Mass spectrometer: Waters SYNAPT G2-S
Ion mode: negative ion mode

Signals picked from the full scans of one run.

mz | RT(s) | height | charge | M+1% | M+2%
343.170 | 423 | 5.2e3 | - | - | -
469.216 | 423 | 4.6e3 | 1 | 24 | -
497.264 | 423 | 3.1e3 | - | - | -
495.212 | 423 | 2.3e3 | 1 | 39 | -
441.202 | 423 | 2.1e3 | 1 | 30 | -
495.247 | 423 | 1.9e3 | - | - | -
417.205 | 428 | 7.5e4 | 1 | 20 | -
443.147 | 428 | 5.5e4 | - | - | -
528.251 | 428 | 5.0e4 | 1 | 28 | -
345.150 | 428 | 3.6e4 | 1 | 18 | -
439.186 | 428 | 1.0e4 | 1 | 27 | -
369.149 | 428 | 9.7e3 | - | - | -
267.120 | 428 | 6.1e3 | - | - | -
419.218 | 428 | 5.1e3 | - | - | -
245.064 | 428 | 3.8e3 | 2 | 22 | -
183.137 | 428 | 3.5e3 | - | - | -
625.343 | 428 | 3.4e3 | - | - | -
551.236 | 428 | 3.0e3 | - | - | -
241.141 | 428 | 2.5e3 | - | - | -
223.131 | 428 | 2.2e3 | - | - | -
289.102 | 428 | 2.0e3 | - | - | -
465.240 | 432 | 3.2e5 | 1 | 23 | -
413.210 | 432 | 2.9e4 | 1 | 23 | -
533.225 | 432 | 2.8e4 | - | - | -
378.094 | 432 | 1.3e4 | - | - | -
224.059 | 432 | 8.9e3 | 2 | 23 | -
455.219 | 432 | 8.3e3 | - | - | -
389.174 | 432 | 8.2e3 | - | - | -
425.174 | 432 | 6.8e3 | - | - | -
405.257 | 432 | 4.5e3 | - | - | -
437.134 | 432 | 3.1e3 | - | - | -
253.141 | 432 | 2.7e3 | - | - | -
487.243 | 432 | 2.4e3 | 1 | 34 | -
509.264 | 435 | 3.3e4 | - | - | -
345.186 | 435 | 8.5e3 | 1 | 15 | -
607.334 | 435 | 8.4e3 | - | - | -
333.186 | 435 | 4.0e3 | 1 | 23 | -
463.244 | 435 | 2.4e3 | - | - | -
369.167 | 440 | 5.1e4 | 1 | 20 | 13
471.232 | 440 | 4.9e4 | 1 | 27 | 9
510.242 | 440 | 4.0e4 | 1 | 41 | 14
489.259 | 440 | 1.9e4 | - | - | -
243.157 | 440 | 4.9e3 | - | - | -
443.219 | 440 | 3.9e3 | 1 | 23 | -
553.288 | 440 | 3.9e3 | 1 | 39 | -
437.153 | 440 | 2.2e3 | - | - | -
446.282 | 443 | 2.1e5 | 1 | 25 | -
514.267 | 443 | 1.9e4 | 1 | 30 | -
444.266 | 443 | 1.1e4 | 1 | 29 | -
467.255 | 443 | 8.1e3 | - | - | -
499.280 | 443 | 4.1e3 | - | - | -
255.157 | 443 | 3.4e3 | 1 | 12 | -
567.304 | 448 | 7.1e3 | - | - | -
493.270 | 448 | 6.4e3 | - | - | -
359.164 | 448 | 2.9e3 | - | - | -
395.200 | 452 | 2.8e4 | 1 | 22 | -
359.201 | 452 | 4.8e3 | 1 | 21 | -
347.201 | 452 | 3.0e3 | 1 | 25 | -
441.203 | 452 | 2.9e3 | - | - | -
463.185 | 452 | 2.8e3 | 1 | 35 | -
445.234 | 452 | 2.7e3 | 1 | 28 | -
269.172 | 452 | 2.5e3 | - | - | -
471.249 | 452 | 2.2e3 | 1 | 26 | -
512.257 | 456 | 2.4e5 | 1 | 28 | -
535.241 | 456 | 9.1e3 | - | - | -
491.275 | 456 | 8.7e3 | - | - | -
255.627 | 456 | 8.1e3 | - | - | -
471.232 | 456 | 2.9e3 | - | - | -
361.216 | 460 | 2.9e4 | 1 | 21 | -
421.218 | 460 | 8.8e3 | 1 | 22 | -
429.201 | 460 | 3.5e3 | - | - | -
381.221 | 460 | 3.2e3 | 1 | 22 | -
279.610 | 463 | 2.0e3 | 2 | 42 | -
223.131 | 468 | 2.8e4 | - | - | -
288.615 | 468 | 4.9e3 | 2 | 41 | -
591.339 | 471 | 2.5e3 | - | - | -
375.232 | 471 | 2.2e3 | - | - | -
397.216 | 476 | 9.8e3 | 1 | 20 | -
325.179 | 480 | 4.2e4 | 1 | 21 | 5
293.174 | 484 | 1.1e4 | 1 | 13 | -
265.144 | 491 | 2.7e3 | - | - | -
447.229 | 491 | 2.7e3 | - | - | -
455.237 | 499 | 8.9e3 | - | - | -
315.248 | 504 | 2.8e3 | - | - | -
343.243 | 504 | 2.0e3 | - | - | -
297.238 | 532 | 2.1e3 | - | - | -
299.254 | 555 | 1.6e4 | 1 | 18 | -
367.239 | 555 | 2.5e3 | - | - | -
311.196 | 560 | 5.5e4 | - | - | -
297.239 | 560 | 2.2e3 | - | - | -
271.224 | 568 | 3.2e3 | - | - | -
116.928 | 575 | 1.7e4 | - | - | -
117.928 | 575 | 2.1e3 | - | - | -
194.904 | 575 | 1.9e3 | - | - | -
327.121 | 580 | 3.6e4 | - | - | -
274.881 | 584 | 2.0e3 | - | - | -
339.194 | 588 | 1.5e4 | 1 | 24 | 5
200.857 | 597 | 2.2e3 | - | - | -
100.933 | 604 | 5.9e3 | - | - | -
355.152 | 612 | 1.1e5 | 1 | 23 | -
337.200 | 625 | 1.9e3 | 1 | 22 | -
144.923 | 628 | 3.8e3 | 1 | 14 | -
265.144 | 644 | 1.7e4 | 1 | 16 | 4
383.182 | 648 | 1.4e4 | - | - | -
297.149 | 653 | 5.0e3 | 1 | 16 | -
321.169 | 760 | 3.0e3 | 1 | 17 | -
311.163 | 792 | 3.1e4 | 1 | 19 | 5
309.168 | 792 | 3.7e3 | 1 | 22 | -
379.148 | 796 | 2.4e3 | 1 | 20 | -
348.889 | 796 | 2.3e3 | - | - | -
720.760 | 796 | 2.1e3 | - | - | -
500.832 | 796 | 2.1e3 | - | - | -
112.985 | 799 | 3.4e4 | - | - | -
180.971 | 799 | 1.4e4 | - | - | -
332.915 | 799 | 8.1e3 | - | - | -
772.772 | 799 | 5.1e3 | 1 | 19 | -
484.858 | 799 | 4.9e3 | - | - | -
264.930 | 799 | 4.8e3 | - | - | -
636.802 | 799 | 3.9e3 | 1 | 13 | 28
704.787 | 799 | 3.8e3 | 1 | 14 | 37
416.873 | 799 | 3.3e3 | - | - | -
568.815 | 799 | 3.2e3 | - | - | -
788.745 | 799 | 3.1e3 | 1 | 20 | 39
306.913 | 799 | 2.0e3 | - | - | -
130.965 | 808 | 7.5e3 | - | - | -
190.926 | 808 | 3.0e3 | - | - | -
187.939 | 808 | 2.7e3 | - | - | -
200.878 | 812 | 2.3e3 | - | - | -
116.928 | 816 | 3.3e4 | - | - | -
280.617 | 816 | 5.4e3 | 2 | 32 | -
117.928 | 816 | 4.1e3 | - | - | -
145.930 | 827 | 1.3e4 | 1 | 4 | -
235.923 | 827 | 6.5e3 | - | - | -
101.940 | 827 | 4.4e3 | - | - | -
420.831 | 827 | 3.7e3 | 1 | 17 | 10
262.854 | 827 | 2.3e3 | - | - | -
352.847 | 832 | 5.8e3 | 1 | 12 | -
356.823 | 832 | 2.3e3 | 1 | 16 | -
195.911 | 836 | 3.8e3 | - | - | -
